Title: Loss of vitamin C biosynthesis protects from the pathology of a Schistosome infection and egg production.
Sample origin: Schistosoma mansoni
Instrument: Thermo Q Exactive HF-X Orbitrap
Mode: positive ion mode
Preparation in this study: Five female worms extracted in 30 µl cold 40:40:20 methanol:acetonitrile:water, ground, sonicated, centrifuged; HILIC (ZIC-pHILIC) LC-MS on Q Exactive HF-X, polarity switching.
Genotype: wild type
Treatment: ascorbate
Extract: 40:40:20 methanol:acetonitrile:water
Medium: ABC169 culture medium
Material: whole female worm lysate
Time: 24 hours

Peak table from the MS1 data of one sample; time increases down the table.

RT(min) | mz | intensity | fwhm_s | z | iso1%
2.12 | 118.063 | 2.6e6 | 5 | - | -
2.12 | 877.662 | 3.9e5 | 52 | - | -
2.12 | 823.601 | 2.9e5 | 19 | - | -
2.12 | 205.118 | 2.6e5 | 16 | - | -
2.14 | 123.030 | 3.5e5 | 14 | - | -
2.14 | 81.988 | 1.8e5 | 12 | - | -
2.14 | 267.133 | 1.5e5 | 7 | - | -
2.15 | 134.081 | 2.4e5 | 11 | - | -
2.15 | 458.346 | 2.3e5 | 10 | - | -
2.17 | 84.507 | 2.4e5 | 49 | - | -
2.17 | 773.587 | 2.1e5 | 17 | - | -
2.17 | 551.390 | 1.7e5 | 9 | - | -
2.17 | 89.841 | 1.2e5 | 11 | - | -
2.19 | 118.063 | 2.0e6 | 9 | - | -
2.19 | 172.133 | 1.3e6 | 32 | - | -
2.19 | 900.650 | 3.0e5 | 27 | - | -
2.19 | 118.100 | 2.8e5 | 36 | - | -
2.19 | 107.085 | 2.1e5 | 16 | - | -
2.19 | 110.060 | 2.0e5 | 16 | - | -
2.21 | 118.122 | 9.3e5 | 11 | - | -
2.21 | 118.095 | 7.5e5 | 7 | - | -
2.21 | 225.384 | 6.0e5 | 23 | - | -
2.21 | 274.273 | 4.1e5 | 34 | - | -
2.21 | 199.180 | 2.1e5 | 32 | - | -
2.21 | 721.555 | 2.0e5 | 8 | - | -
2.21 | 482.404 | 1.8e5 | 7 | - | -
2.21 | 267.122 | 1.8e5 | 8 | - | -
2.21 | 179.081 | 1.7e5 | 20 | - | -
2.21 | 857.586 | 1.6e5 | 8 | - | -
2.23 | 118.062 | 2.6e6 | 10 | - | -
2.23 | 81.045 | 2.3e5 | 17 | - | -
2.23 | 748.612 | 1.9e5 | 7 | - | -
2.25 | 90.055 | 1.9e6 | 32 | - | -
2.25 | 104.107 | 1.3e6 | 7 | - | -
2.25 | 219.174 | 6.3e5 | 17 | - | -
2.25 | 253.118 | 4.7e5 | 15 | - | -
2.25 | 117.749 | 3.9e5 | 16 | - | -
2.25 | 146.117 | 3.8e5 | 12 | - | -
2.25 | 144.102 | 3.7e5 | 9 | - | -
2.25 | 118.425 | 3.6e5 | 31 | - | -
2.25 | 770.566 | 3.2e5 | 18 | - | -
2.25 | 250.050 | 3.2e5 | 10 | - | -
2.25 | 414.320 | 3.0e5 | 14 | - | -
2.25 | 117.102 | 2.9e5 | 35 | - | -
2.25 | 119.114 | 2.1e5 | 12 | - | -
2.25 | 165.078 | 2.0e5 | 7 | - | -
2.25 | 77.814 | 1.8e5 | 18 | - | -
2.27 | 706.536 | 1.3e6 | 22 | - | -
2.27 | 289.292 | 7.0e5 | 9 | - | -
2.27 | 720.552 | 5.1e5 | 18 | - | -
2.27 | 112.087 | 4.4e5 | 11 | - | -
2.27 | 848.553 | 3.2e5 | 16 | - | -
2.27 | 736.574 | 3.1e5 | 15 | - | -
2.27 | 925.662 | 2.6e5 | 16 | - | -
2.27 | 194.153 | 2.2e5 | 10 | - | -
2.27 | 145.979 | 2.0e5 | 17 | - | -
2.27 | 798.592 | 1.9e5 | 19 | - | -
2.27 | 84.044 | 1.7e5 | 8 | - | -
2.27 | 536.164 | 1.6e5 | 8 | - | -
2.29 | 168.122 | 3.8e5 | 19 | - | -
2.29 | 590.425 | 2.7e5 | 36 | - | -
2.29 | 98.096 | 1.5e5 | 12 | - | -
2.31 | 103.956 | 6.4e5 | 8 | - | -
2.31 | 221.034 | 6.0e5 | 29 | - | -
2.31 | 766.572 | 3.6e5 | 12 | - | -
2.31 | 740.519 | 3.5e5 | 8 | - | -
2.31 | 144.949 | 2.9e5 | 24 | - | -
2.31 | 185.173 | 1.6e5 | 6 | - | -
2.32 | 192.159 | 1.4e6 | 35 | - | -
2.32 | 151.096 | 6.2e5 | 23 | - | -
2.32 | 223.032 | 3.7e5 | 18 | - | -
2.32 | 183.091 | 1.7e5 | 11 | - | -
2.32 | 220.177 | 1.5e5 | 15 | - | -
2.34 | 123.080 | 4.8e5 | 11 | - | -
2.34 | 322.847 | 3.9e5 | 26 | - | -
2.34 | 844.489 | 2.4e5 | 12 | - | -
2.34 | 128.070 | 1.9e5 | 12 | - | -
2.34 | 822.504 | 1.8e5 | 28 | - | -
2.34 | 370.295 | 1.7e5 | 18 | - | -
2.34 | 168.922 | 1.3e5 | 7 | - | -
2.36 | 118.110 | 2.2e6 | 10 | - | -
2.36 | 118.093 | 7.6e5 | 5 | - | -
2.36 | 344.227 | 1.8e5 | 14 | - | -
2.36 | 599.389 | 1.6e5 | 11 | - | -
2.38 | 175.107 | 3.6e5 | 27 | - | -
2.38 | 162.112 | 3.3e5 | 40 | - | -
2.38 | 173.078 | 2.0e5 | 25 | - | -
2.38 | 884.612 | 1.7e5 | 8 | - | -
2.40 | 247.037 | 3.1e5 | 16 | - | -
2.40 | 201.204 | 2.1e5 | 9 | - | -
2.40 | 204.101 | 1.5e5 | 8 | - | -
2.40 | 146.081 | 1.3e5 | 9 | - | -
2.42 | 103.956 | 3.1e5 | 12 | - | -
2.42 | 546.399 | 2.4e5 | 43 | - | -
2.44 | 118.063 | 2.0e6 | 5 | - | -
2.44 | 354.284 | 3.5e5 | 46 | - | -
2.44 | 720.588 | 3.2e5 | 16 | - | -
2.44 | 751.545 | 2.8e5 | 18 | - | -
2.44 | 195.138 | 2.0e5 | 10 | - | -
2.44 | 438.377 | 1.8e5 | 10 | - | -
2.44 | 228.195 | 1.7e5 | 10 | - | -
2.44 | 300.180 | 1.7e5 | 14 | - | -
2.44 | 328.320 | 1.7e5 | 17 | - | -
2.44 | 140.108 | 1.4e5 | 6 | - | -
2.46 | 104.107 | 1.2e6 | 5 | - | -
2.46 | 767.540 | 2.9e5 | 26 | - | -
2.46 | 193.162 | 2.3e5 | 7 | - | -
2.46 | 367.164 | 2.0e5 | 18 | - | -
2.46 | 97.076 | 1.8e5 | 14 | - | -
2.46 | 143.118 | 1.7e5 | 16 | - | -
2.46 | 114.066 | 1.6e5 | 12 | - | -
2.48 | 105.954 | 2.9e5 | 46 | - | -
2.48 | 554.440 | 2.5e5 | 25 | - | -
2.48 | 268.263 | 2.0e5 | 7 | - | -
2.48 | 719.576 | 2.0e5 | 9 | - | -
2.48 | 123.047 | 1.9e5 | 8 | - | -
2.48 | 129.102 | 1.0e5 | 8 | - | -
2.49 | 440.409 | 2.5e5 | 14 | - | -
2.49 | 145.014 | 2.3e5 | 40 | - | -
2.49 | 309.966 | 1.5e5 | 12 | - | -
2.51 | 231.143 | 2.8e5 | 11 | - | -
2.51 | 755.538 | 1.5e5 | 9 | - | -
2.51 | 146.117 | 1.5e5 | 14 | - | -
2.53 | 748.611 | 2.1e5 | 19 | - | -
2.55 | 774.635 | 1.6e5 | 9 | - | -
2.57 | 200.200 | 1.4e6 | 17 | - | -
2.57 | 292.263 | 2.9e5 | 12 | - | -
2.57 | 70.065 | 2.1e5 | 37 | - | -
2.57 | 118.066 | 2.0e5 | 14 | - | -
2.59 | 313.320 | 1.1e6 | 39 | - | -
2.59 | 766.536 | 5.8e5 | 15 | - | -
2.59 | 257.146 | 4.2e5 | 9 | - | -
2.59 | 165.113 | 4.1e5 | 17 | - | -
2.59 | 775.603 | 3.4e5 | 10 | - | -
2.61 | 118.110 | 2.2e6 | 9 | - | -
2.61 | 118.062 | 1.2e6 | 5 | - | -
2.61 | 735.571 | 9.4e5 | 57 | - | -
2.61 | 724.526 | 6.7e5 | 57 | - | -
2.61 | 96.044 | 3.9e5 | 10 | - | -
2.61 | 166.097 | 3.8e5 | 6 | - | -
2.61 | 294.144 | 3.0e5 | 16 | - | -
2.61 | 744.553 | 3.0e5 | 14 | - | -
2.61 | 793.556 | 2.8e5 | 24 | - | -
2.61 | 74.097 | 2.6e5 | 12 | - | -
2.61 | 120.093 | 2.6e5 | 9 | - | -
2.61 | 98.984 | 2.1e5 | 18 | - | -
2.61 | 502.373 | 2.0e5 | 33 | - | -
2.61 | 310.201 | 1.9e5 | 15 | - | -
2.63 | 764.520 | 2.5e5 | 22 | - | -
2.63 | 100.112 | 2.2e5 | 29 | - | -
2.63 | 458.347 | 2.0e5 | 17 | - | -
2.63 | 805.619 | 1.8e5 | 10 | - | -
2.63 | 770.567 | 1.7e5 | 12 | - | -
2.63 | 106.065 | 1.2e5 | 9 | - | -
2.63 | 189.123 | 1.2e5 | 7 | - | -
2.65 | 191.102 | 2.8e5 | 15 | - | -
2.65 | 134.081 | 2.7e5 | 14 | - | -
2.65 | 255.158 | 2.1e5 | 7 | - | -
2.66 | 233.914 | 2.4e6 | 29 | - | -
2.66 | 235.912 | 1.7e6 | 33 | - | -
2.66 | 230.139 | 1.4e6 | 32 | - | -
2.66 | 758.624 | 6.2e5 | 15 | - | -
2.66 | 145.979 | 3.1e5 | 7 | - | -
2.66 | 118.425 | 2.3e5 | 8 | - | -
2.66 | 314.324 | 2.1e5 | 17 | - | -
2.66 | 77.837 | 1.6e5 | 9 | - | -
2.68 | 755.604 | 1.8e6 | 12 | 1 | 39
2.68 | 783.635 | 1.6e6 | 16 | 1 | 54
2.68 | 781.619 | 8.7e5 | 17 | - | -
2.68 | 423.429 | 8.0e5 | 10 | - | -
2.68 | 689.556 | 5.9e5 | 6 | - | -
2.68 | 227.175 | 5.2e5 | 12 | - | -
2.68 | 324.845 | 4.9e5 | 28 | - | -
2.68 | 103.956 | 4.4e5 | 15 | - | -
2.68 | 721.556 | 2.3e5 | 19 | - | -
2.68 | 754.592 | 2.2e5 | 9 | - | -
2.70 | 403.237 | 4.8e5 | 6 | - | -
2.72 | 242.283 | 2.5e6 | 7 | 1 | 13
2.72 | 703.573 | 2.5e6 | 10 | 1 | 40
2.72 | 252.268 | 2.3e6 | 8 | - | -
2.72 | 729.588 | 1.9e6 | 14 | 1 | 57
2.72 | 120.065 | 1.7e6 | 7 | - | -
2.72 | 757.620 | 1.5e6 | 10 | - | -
2.72 | 118.109 | 1.4e6 | 5 | - | -
2.72 | 673.525 | 1.2e6 | 8 | - | -
2.72 | 187.107 | 8.0e5 | 12 | - | -
2.72 | 347.326 | 8.0e5 | 7 | - | -
2.72 | 634.478 | 7.9e5 | 7 | - | -
2.72 | 225.386 | 7.7e5 | 34 | - | -
2.72 | 604.432 | 5.5e5 | 6 | - | -
2.72 | 190.143 | 5.5e5 | 7 | - | -
2.72 | 246.144 | 3.2e5 | 9 | - | -
2.74 | 608.463 | 2.7e6 | 8 | 1 | 35
2.74 | 506.359 | 1.8e6 | 7 | - | -
2.74 | 286.273 | 1.8e6 | 5 | - | -
2.74 | 606.448 | 1.6e6 | 7 | - | -
2.74 | 580.432 | 1.6e6 | 6 | 1 | 42
2.74 | 264.268 | 1.2e6 | 8 | - | -
2.74 | 399.356 | 1.1e6 | 6 | - | -
2.74 | 428.372 | 1.1e6 | 6 | - | -
2.74 | 160.133 | 1.0e6 | 7 | - | -
2.74 | 176.070 | 1.0e6 | 5 | - | -
2.74 | 380.330 | 1.0e6 | 7 | - | -
2.74 | 1045.716 | 9.9e5 | 5 | - | -
2.74 | 206.138 | 9.5e5 | 9 | - | -
2.74 | 296.294 | 9.4e5 | 8 | - | -
2.74 | 426.356 | 8.4e5 | 3 | - | -
2.74 | 782.622 | 5.8e5 | 15 | - | -
2.74 | 314.305 | 4.9e5 | 16 | - | -
2.74 | 285.289 | 4.1e5 | 9 | - | -
2.76 | 149.074 | 2.5e6 | 5 | - | -
2.76 | 991.669 | 2.3e6 | 5 | - | -
2.76 | 641.448 | 1.9e6 | 7 | 1 | 33
2.76 | 434.337 | 1.8e6 | 5 | - | -
2.76 | 576.401 | 1.7e6 | 6 | 1 | 47
2.76 | 254.247 | 1.6e6 | 7 | - | -
2.76 | 160.042 | 1.5e6 | 6 | - | -
2.76 | 478.326 | 1.4e6 | 6 | - | -
2.76 | 538.385 | 1.4e6 | 7 | - | -
2.76 | 125.071 | 1.3e6 | 8 | - | -
2.76 | 335.105 | 1.3e6 | 7 | - | -
2.76 | 538.422 | 1.2e6 | 6 | - | -
2.76 | 494.360 | 1.1e6 | 6 | - | -
2.76 | 97.039 | 9.9e5 | 6 | - | -
2.76 | 300.470 | 6.5e5 | 7 | - | -
2.76 | 328.320 | 6.5e5 | 8 | - | -
2.76 | 524.146 | 6.5e5 | 5 | - | -
2.76 | 119.060 | 6.2e5 | 7 | - | -
2.76 | 104.053 | 5.1e5 | 10 | - | -
2.76 | 77.813 | 4.9e5 | 7 | - | -
2.76 | 111.055 | 4.9e5 | 17 | - | -
2.76 | 639.433 | 4.8e5 | 8 | - | -
2.76 | 719.569 | 4.6e5 | 9 | - | -
2.76 | 594.448 | 4.6e5 | 10 | - | -
2.76 | 77.802 | 4.6e5 | 8 | - | -
2.76 | 164.081 | 3.8e5 | 12 | - | -
2.76 | 600.400 | 3.1e5 | 8 | - | -
2.76 | 77.859 | 3.1e5 | 20 | - | -
2.78 | 188.128 | 2.6e6 | 6 | - | -
2.78 | 147.076 | 2.6e6 | 5 | - | -
2.78 | 161.092 | 2.0e6 | 15 | - | -
2.78 | 530.322 | 2.0e6 | 5 | - | -
2.78 | 104.107 | 2.0e6 | 7 | - | -
2.78 | 452.312 | 1.8e6 | 6 | - | -
2.78 | 534.294 | 1.6e6 | 6 | - | -
2.78 | 124.052 | 1.4e6 | 6 | - | -
2.78 | 536.370 | 1.3e6 | 6 | - | -
2.78 | 263.142 | 1.3e6 | 3 | - | -
2.78 | 562.325 | 1.3e6 | 7 | - | -
2.78 | 94.065 | 1.2e6 | 7 | - | -
2.78 | 627.533 | 1.1e6 | 9 | - | -
2.78 | 408.323 | 1.1e6 | 5 | - | -
2.78 | 468.344 | 9.3e5 | 6 | - | -
2.78 | 309.126 | 9.3e5 | 6 | - | -
2.78 | 506.323 | 9.2e5 | 3 | - | -
2.78 | 144.065 | 9.1e5 | 5 | - | -
2.78 | 444.367 | 8.4e5 | 7 | - | -
2.78 | 460.374 | 8.4e5 | 5 | - | -
2.78 | 528.306 | 8.2e5 | 5 | - | -
2.78 | 542.439 | 7.6e5 | 3 | - | -
2.78 | 265.154 | 7.6e5 | 5 | - | -
2.78 | 84.044 | 7.1e5 | 6 | - | -
2.78 | 574.386 | 6.6e5 | 7 | - | -
2.78 | 312.325 | 5.6e5 | 8 | - | -
2.78 | 246.242 | 5.1e5 | 7 | - | -
2.78 | 218.174 | 5.0e5 | 6 | - | -
2.78 | 536.407 | 4.4e5 | 8 | - | -
2.78 | 102.055 | 4.1e5 | 12 | - | -
2.78 | 77.871 | 2.9e5 | 19 | - | -
2.80 | 341.304 | 2.2e6 | 5 | - | -
2.80 | 480.307 | 2.1e6 | 5 | - | -
2.80 | 298.096 | 1.8e6 | 6 | - | -
2.80 | 302.304 | 1.3e6 | 6 | - | -
2.80 | 138.054 | 1.3e6 | 10 | - | -
2.80 | 502.291 | 1.1e6 | 5 | - | -
2.80 | 225.385 | 8.9e5 | 17 | - | -
2.80 | 389.304 | 8.8e5 | 3 | - | -
2.80 | 118.076 | 7.7e5 | 10 | - | -
2.80 | 440.312 | 6.8e5 | 5 | - | -
2.80 | 176.128 | 6.5e5 | 8 | - | -
2.80 | 504.305 | 6.1e5 | 6 | - | -
2.80 | 507.362 | 5.8e5 | 8 | - | -
2.80 | 460.278 | 5.5e5 | 3 | - | -
2.80 | 191.102 | 5.0e5 | 7 | - | -
2.82 | 840.572 | 1.2e6 | 8 | 1 | 59
2.82 | 245.091 | 6.4e5 | 6 | - | -
2.82 | 836.541 | 5.0e5 | 9 | - | -
2.82 | 300.470 | 2.9e5 | 47 | - | -
2.83 | 99.055 | 7.1e5 | 16 | - | -
2.85 | 838.556 | 1.0e6 | 8 | - | -
2.85 | 352.197 | 5.6e5 | 9 | - | -
2.85 | 813.617 | 3.9e5 | 27 | - | -
2.85 | 840.637 | 3.8e5 | 34 | - | -
2.85 | 745.592 | 3.1e5 | 12 | - | -
2.85 | 768.587 | 2.9e5 | 18 | - | -
2.85 | 236.115 | 2.8e5 | 19 | - | -
2.85 | 105.070 | 2.2e5 | 12 | - | -
2.85 | 350.120 | 2.1e5 | 7 | - | -
2.87 | 239.105 | 6.4e5 | 37 | - | -
2.87 | 790.620 | 4.2e5 | 12 | - | -
2.87 | 815.632 | 3.4e5 | 6 | - | -
2.87 | 720.551 | 2.1e5 | 16 | - | -
2.87 | 113.071 | 2.0e5 | 6 | - | -
2.89 | 118.425 | 4.3e5 | 7 | - | -
2.89 | 235.051 | 2.6e5 | 9 | - | -
2.91 | 251.150 | 2.5e6 | 18 | - | -
2.91 | 219.133 | 6.7e5 | 32 | - | -
2.91 | 229.154 | 2.3e5 | 17 | - | -
2.91 | 257.100 | 1.9e5 | 10 | - | -
2.91 | 153.091 | 1.6e5 | 8 | - | -
2.93 | 250.050 | 5.9e5 | 10 | - | -
2.93 | 458.346 | 3.1e5 | 16 | - | -
2.93 | 141.071 | 3.0e5 | 25 | - | -
2.93 | 820.523 | 2.7e5 | 25 | - | -
2.93 | 209.091 | 2.1e5 | 10 | - | -
2.95 | 120.093 | 5.0e5 | 26 | - | -
2.95 | 172.152 | 2.0e5 | 7 | - | -
2.97 | 168.065 | 2.0e6 | 18 | - | -
2.97 | 590.424 | 1.7e5 | 11 | - | -
2.99 | 150.112 | 1.2e6 | 25 | - | -
2.99 | 233.149 | 5.2e5 | 6 | - | -
2.99 | 166.097 | 3.2e5 | 16 | - | -
2.99 | 863.634 | 3.0e5 | 26 | - | -
2.99 | 77.836 | 1.5e5 | 8 | - | -
3.00 | 150.055 | 1.5e6 | 12 | - | -
3.00 | 95.060 | 1.1e6 | 36 | - | -
3.00 | 220.117 | 5.7e5 | 16 | - | -
3.00 | 162.112 | 5.7e5 | 20 | - | -
3.00 | 175.107 | 3.4e5 | 14 | - | -
3.02 | 214.090 | 5.8e5 | 24 | - | -
3.02 | 795.571 | 2.6e5 | 19 | - | -
3.02 | 87.100 | 2.1e5 | 10 | - | -
3.04 | 118.081 | 1.8e6 | 9 | - | -
3.04 | 118.091 | 1.6e6 | 7 | 3 | 37
3.04 | 747.607 | 5.7e5 | 7 | - | -
3.04 | 735.570 | 4.2e5 | 28 | - | -
3.04 | 117.102 | 3.9e5 | 31 | - | -
3.04 | 804.550 | 3.7e5 | 24 | - | -
3.04 | 84.044 | 3.2e5 | 6 | - | -
3.04 | 158.154 | 2.5e5 | 24 | - | -
3.04 | 848.554 | 2.1e5 | 19 | - | -
3.06 | 766.535 | 2.3e5 | 16 | - | -
3.06 | 554.441 | 1.7e5 | 7 | - | -
3.06 | 235.171 | 1.3e5 | 8 | - | -
3.08 | 858.600 | 6.3e5 | 6 | - | -
3.08 | 637.303 | 6.1e5 | 35 | 1 | 59
3.08 | 724.526 | 3.8e5 | 27 | - | -
3.08 | 770.603 | 3.4e5 | 16 | - | -
3.08 | 387.179 | 3.3e5 | 22 | - | -
3.08 | 118.440 | 2.5e5 | 23 | - | -
3.08 | 271.318 | 2.5e5 | 14 | - | -
3.08 | 414.320 | 2.0e5 | 11 | - | -
3.10 | 118.076 | 1.2e6 | 18 | - | -
3.10 | 117.749 | 6.2e5 | 14 | - | -
3.10 | 203.138 | 5.0e5 | 19 | - | -
3.10 | 122.096 | 1.8e5 | 16 | - | -
3.10 | 76.039 | 1.6e5 | 18 | - | -
3.12 | 797.586 | 3.8e5 | 10 | - | -
3.14 | 214.252 | 1.3e6 | 18 | 1 | 16
3.14 | 90.091 | 5.9e5 | 58 | - | -
3.14 | 794.567 | 4.8e5 | 25 | - | -
3.14 | 861.616 | 3.2e5 | 23 | - | -
3.14 | 769.556 | 2.6e5 | 18 | - | -
3.14 | 877.663 | 2.1e5 | 11 | - | -
3.14 | 820.583 | 2.1e5 | 14 | - | -
3.16 | 234.076 | 6.4e5 | 80 | - | -
3.16 | 344.160 | 4.9e5 | 6 | - | -
3.16 | 72.081 | 2.9e5 | 35 | - | -
3.16 | 199.180 | 2.2e5 | 11 | - | -
3.16 | 781.619 | 2.0e5 | 9 | - | -
3.16 | 546.399 | 1.8e5 | 12 | - | -
3.16 | 328.320 | 1.6e5 | 12 | - | -
3.17 | 270.315 | 1.4e6 | 23 | - | -
3.17 | 899.645 | 3.1e5 | 17 | - | -
3.17 | 815.633 | 2.9e5 | 11 | - | -
3.17 | 165.113 | 2.4e5 | 20 | - | -
3.19 | 355.062 | 1.5e6 | 18 | - | -
3.19 | 122.081 | 1.0e6 | 28 | - | -
3.19 | 171.112 | 9.6e5 | 18 | - | -
3.19 | 112.087 | 7.7e5 | 10 | - | -
3.19 | 186.226 | 4.1e5 | 11 | - | -
3.19 | 781.555 | 3.8e5 | 20 | - | -
3.19 | 856.584 | 2.6e5 | 12 | - | -
3.19 | 80.049 | 2.5e5 | 9 | - | -
3.19 | 221.034 | 2.4e5 | 17 | - | -
3.19 | 367.367 | 1.6e5 | 10 | - | -
3.19 | 262.201 | 1.5e5 | 12 | - | -
3.21 | 305.123 | 6.0e5 | 29 | - | -
3.23 | 346.310 | 1.9e5 | 15 | - | -
3.23 | 391.283 | 1.7e5 | 9 | - | -
3.25 | 116.107 | 3.7e5 | 17 | - | -
3.27 | 226.179 | 3.1e5 | 19 | - | -
3.27 | 214.180 | 2.8e5 | 18 | - | -
3.27 | 841.574 | 2.2e5 | 11 | - | -
3.27 | 77.837 | 1.5e5 | 12 | - | -
3.29 | 302.304 | 2.3e6 | 16 | 1 | 21
3.29 | 329.173 | 1.0e6 | 28 | - | -
3.29 | 189.123 | 6.3e5 | 32 | - | -
3.29 | 284.294 | 4.8e5 | 15 | - | -
3.29 | 356.065 | 3.9e5 | 11 | - | -
